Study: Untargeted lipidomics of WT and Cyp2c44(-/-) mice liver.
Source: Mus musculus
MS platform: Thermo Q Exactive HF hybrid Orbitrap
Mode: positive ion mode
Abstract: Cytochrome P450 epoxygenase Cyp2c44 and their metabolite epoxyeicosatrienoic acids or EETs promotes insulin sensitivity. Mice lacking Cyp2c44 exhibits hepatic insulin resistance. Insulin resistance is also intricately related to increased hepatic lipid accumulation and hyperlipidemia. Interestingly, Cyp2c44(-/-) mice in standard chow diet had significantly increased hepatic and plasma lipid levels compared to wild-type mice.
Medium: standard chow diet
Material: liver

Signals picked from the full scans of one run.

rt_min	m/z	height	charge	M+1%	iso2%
8.64	862.629	7.5e6	1	52	22
8.64	1433.037	6.0e6	-	-	-
8.64	524.502	5.2e6	1	34	-
8.64	670.541	5.1e6	1	54	-
8.64	1482.049	4.9e6	1	89	78
8.64	718.573	4.3e6	1	61	-
8.64	788.545	4.3e6	1	50	-
8.64	692.559	3.8e6	-	-	-
8.64	1488.097	3.8e6	-	-	-
8.64	806.570	3.6e6	1	46	-
8.64	1508.059	2.6e6	1	84	-
8.64	806.608	2.3e6	-	-	-
8.64	644.525	2.1e6	1	49	-
8.64	620.525	1.8e6	1	40	-
8.64	550.627	1.7e6	-	-	-
8.64	1514.113	1.7e6	1	93	-
8.64	908.239	1.7e6	1	87	88
8.64	1538.110	1.4e6	1	87	-
8.64	539.445	1.3e6	-	-	-
8.64	567.477	1.1e6	-	-	-
8.64	1435.038	1.1e6	-	-	-
8.66	1582.175	7.7e6	1	93	-
8.66	582.509	5.8e6	-	-	-
8.66	610.184	3.7e6	1	59	35
8.66	918.608	2.4e6	-	-	-
8.66	337.273	2.1e6	1	27	-
8.66	776.558	1.7e6	1	56	-
8.66	556.494	1.5e6	-	-	-
8.66	780.551	1.3e6	1	52	-
8.67	202.646	9.1e6	2	14	-
8.67	202.652	7.0e6	2	12	-
8.67	750.544	5.5e6	1	43	9
8.67	202.897	4.9e6	-	-	-
8.67	202.903	3.5e6	-	-	-
8.67	723.512	2.3e6	-	-	-
8.67	1565.132	1.5e6	1	68	-
8.67	1499.057	1.1e6	-	-	-
8.69	1596.189	6.2e6	1	71	-
8.69	754.539	4.3e6	1	51	15
8.69	1535.118	1.7e6	-	-	-
